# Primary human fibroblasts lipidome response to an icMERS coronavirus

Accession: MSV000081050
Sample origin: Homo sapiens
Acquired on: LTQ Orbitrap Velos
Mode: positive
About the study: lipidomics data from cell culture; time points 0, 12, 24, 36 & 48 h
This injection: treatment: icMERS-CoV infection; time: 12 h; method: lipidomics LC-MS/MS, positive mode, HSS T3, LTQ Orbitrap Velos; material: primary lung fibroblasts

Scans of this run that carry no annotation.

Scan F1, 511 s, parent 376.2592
98.9963:3 155.1989:3 191.2202:3 209.2104:8 227.1878:3 260.1021:3 266.1767:2 275.1825:5 288.3430:3 293.2043:100
299.2632:2 302.2448:50 316.1931:5 331.3252:6 333.2937:3 334.3497:5 346.3571:5 358.2580:98

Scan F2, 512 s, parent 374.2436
373.2596:11 374.0977:1 374.1213:1 374.1394:1 374.1634:1 374.2427:100 374.2956:1 374.3390:1 374.3609:1 374.3828:1

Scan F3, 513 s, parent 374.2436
169.1209:48 171.1198:15 207.2528:18 288.3509:18 289.2682:24 290.1398:19 298.3371:13 300.3131:18 311.3383:32 315.2583:19
318.3375:22 320.3382:18 328.3740:23 329.3305:88 339.2862:31 356.4311:78 357.3006:100 358.1201:15

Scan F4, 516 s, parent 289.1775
88.0958:12 106.0995:38 139.0787:7 149.1946:10 167.1975:19 187.1238:4 189.1383:5 207.0709:7 217.1762:5 229.1896:12
230.1974:6 231.1365:4 233.2480:7 243.2897:16 247.2652:4 261.2491:16 271.2276:100 272.2638:6

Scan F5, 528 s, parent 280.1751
95.0851:18 110.9455:17 149.0591:100 168.9450:20 192.1968:20

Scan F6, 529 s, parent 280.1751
89.0490:36 144.9411:100 148.9643:2 150.1783:3 150.9855:29 174.2000:1 205.0445:6 206.0723:10 207.0410:18 209.9905:1
232.2501:1 234.0971:2 244.2764:2 262.2325:31 263.1764:56

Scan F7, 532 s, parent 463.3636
97.1135:6 131.0211:5 233.2045:8 346.3895:5 376.4065:100 388.4026:4 390.4333:9 401.4376:5 403.2906:13 404.2604:12
405.4035:6 407.3164:50 418.3733:21 427.3430:4 445.2060:29 446.2417:99 447.0510:4 455.2774:10

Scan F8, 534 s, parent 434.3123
158.0843:6 247.1718:6 249.0664:7 252.0851:5 281.1711:5 323.0754:6 333.7693:7 357.2475:6 364.2667:5 371.2187:5
376.3807:11 385.3169:8 389.2728:35 390.3318:10 399.3949:6 416.2986:100 417.1572:27 425.4753:30

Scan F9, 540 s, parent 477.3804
102.0993:100 185.0586:7 250.1833:20 295.1708:8 364.3642:9 376.3775:13 379.1478:13 390.3773:55 404.3290:7 417.3115:19
419.3507:7 421.3120:21 432.2902:14 442.4215:7 445.4499:10 459.3483:30 460.3595:35 468.9843:26

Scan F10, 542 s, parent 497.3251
260.1310:8 307.2836:8 333.1947:13 335.1181:8 395.4456:8 404.3049:10 407.2600:9 409.7604:20 410.3847:56 416.1780:9
417.3880:11 423.3619:12 437.3610:25 438.2614:12 439.4018:19 467.0232:8 479.1941:77 480.3697:100

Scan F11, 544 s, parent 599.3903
184.1625:62 202.0946:14 216.1820:79 298.2284:100 302.2635:30 375.4164:14 385.3917:37 416.2508:11 467.4684:20 479.4948:18
499.4854:35 514.3805:10 523.9371:14 541.4937:15 569.0533:10 578.2972:12 581.3832:15 582.3842:18

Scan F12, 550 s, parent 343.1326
76.9537:3 98.0507:2 104.9993:61 111.0408:2 147.0944:4 197.0629:2 207.0214:3 221.1307:38 223.0296:100 228.1523:3
240.2464:75 243.0880:3 283.3161:10 285.1751:3 299.0657:3 311.1593:7 313.3501:2 325.2157:27

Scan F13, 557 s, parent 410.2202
98.0116:11 213.1863:7 308.1539:11 309.2572:5 324.2244:6 327.2961:25 328.2890:6 336.2716:23 337.2478:8 350.1452:6
351.2114:9 356.3398:9 364.3675:12 374.2802:9 375.3385:8 391.4437:20 392.4438:100 393.4208:29

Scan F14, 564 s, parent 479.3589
95.9839:5 102.1274:13 109.9840:5 115.1408:4 120.1264:5 122.1161:5 160.0394:5 163.0520:21 179.0468:16 193.0624:27
305.7330:5 308.1981:9 380.3295:5 392.2534:54 402.2394:18 423.1320:100 447.1739:12 465.7023:5

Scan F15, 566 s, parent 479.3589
193.1076:2 297.2589:2 359.3948:2 367.3222:2 371.2669:3 392.3278:100 393.2029:2 394.3784:2 402.4066:8 419.0573:5
421.3702:3 423.3116:36 424.2892:7 434.4082:12 447.1337:5 460.4755:2 461.4797:3 462.4867:5

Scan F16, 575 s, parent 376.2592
151.1349:21 192.1004:8 197.1704:8 253.2994:7 259.2503:7 270.2889:20 291.2634:14 292.3212:24 293.1902:58 302.2470:28
303.3082:16 313.3320:17 316.9190:8 331.3387:79 341.2989:15 344.2011:10 358.4040:100 359.3785:22

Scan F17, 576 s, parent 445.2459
169.0904:2 255.2328:2 259.1793:4 323.1935:1 341.1290:11 357.3169:1 359.1970:2 364.2565:3 369.3920:2 385.3574:3
387.3347:5 399.1132:2 403.3356:2 417.4082:1 427.5237:14 428.2130:14 429.2690:100 436.8748:4

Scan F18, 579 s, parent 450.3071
133.1693:2 277.1512:5 289.1420:3 319.8333:6 376.4132:4 377.4301:6 387.3168:7 390.4454:5 391.2018:2 392.3389:100
393.1890:3 403.3777:2 404.4974:13 405.4424:37 406.1400:3 418.9306:3 432.5072:9 433.4479:4

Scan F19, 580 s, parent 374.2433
127.0805:8 143.0872:7 149.1295:7 179.2159:6 223.0538:9 255.1612:9 282.1098:8 290.1976:13 295.1227:14 301.1765:9
311.3333:23 315.2133:7 316.3014:21 318.2666:21 329.1477:100 339.3293:18 357.3415:28 358.1829:15

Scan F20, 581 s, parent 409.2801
119.1066:5 122.1054:4 136.9872:6 140.0971:11 193.2260:3 209.2552:3 237.1601:5 265.3344:4 307.3576:10 309.2340:14
347.3675:4 349.2784:17 351.3150:7 364.3816:20 374.3602:18 391.3614:100 392.3448:25 400.6771:10

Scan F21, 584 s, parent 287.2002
135.1253:3 146.9636:2 157.1261:3 162.9899:10 187.0762:3 203.1710:4 213.1230:4 215.2192:3 217.1740:6 227.1687:19
229.2767:4 231.1246:11 241.1930:11 243.1963:9 245.2225:10 251.2442:4 259.2646:18 269.1633:100

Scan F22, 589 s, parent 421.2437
235.1555:2 319.1698:73 320.1983:1 337.1996:14 375.3056:6 376.2639:100 404.1868:2

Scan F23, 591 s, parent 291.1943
123.1384:9 132.9930:4 149.0399:10 151.1551:29 165.1500:5 179.1226:7 190.1474:4 205.1714:5 207.2247:13 217.1793:8
231.2296:10 233.1561:9 235.1502:10 245.0818:8 248.2917:4 249.2655:5 273.1770:100 274.0576:7

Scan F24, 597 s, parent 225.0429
95.1244:4 105.0690:36 109.0495:2 110.9922:6 119.0941:5 123.0749:5 142.8560:2 147.1632:5 153.0553:3 155.1256:4
165.0156:5 181.1930:7 193.1930:10 197.1840:4 207.1971:100 208.0723:5 209.1209:27 211.0634:6

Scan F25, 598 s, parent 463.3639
215.0248:5 233.1661:5 311.3736:7 341.2609:6 357.3545:9 361.2001:9 375.3561:8 376.3493:68 400.4273:6 403.1435:23
409.4829:7 413.3394:6 419.2914:10 421.2015:6 445.2648:52 446.2649:100 454.3812:6 455.2190:6

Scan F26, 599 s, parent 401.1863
119.0494:100 124.1292:49 127.9808:61 140.9797:56 146.1760:54 159.1304:58 343.1391:63 383.2473:72 383.3325:74

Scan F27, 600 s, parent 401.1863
199.1333:24 219.1783:13 237.2068:16 247.1533:17 265.1610:32 299.1349:23 300.2925:59 301.3082:58 311.2977:28 313.3585:16
315.1783:13 338.3809:41 341.3293:30 343.2421:45 355.2122:29 356.3064:56 383.3035:100 392.9476:13

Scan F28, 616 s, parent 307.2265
102.0909:9 123.0551:4 143.1164:1 151.0497:1 207.1126:100 224.1392:69 225.0924:1 225.1231:4 234.1226:3 235.0754:2
253.0849:3 263.1066:2 264.1111:1 272.2085:3 281.1169:14 290.1870:7 290.2181:3 291.1672:3

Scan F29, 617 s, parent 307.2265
123.0011:6 150.0846:13 178.1718:5 207.0963:100 216.0251:6 224.1202:48 225.1564:6 230.2809:10 244.2230:10 248.1492:8
250.1949:5 252.1362:10 260.1549:5 272.3031:10 276.1324:5 280.2426:11 290.2012:78 291.2868:23

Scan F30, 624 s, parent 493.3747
102.1253:90 342.9406:4 388.3565:4 389.9993:3 392.2632:100 393.3297:9 394.4552:6 408.4326:5 411.1350:6 433.1846:3
435.3170:10 447.4929:6 448.4260:33 450.4456:8 465.4372:3 475.4764:25 476.3244:13 482.5179:7
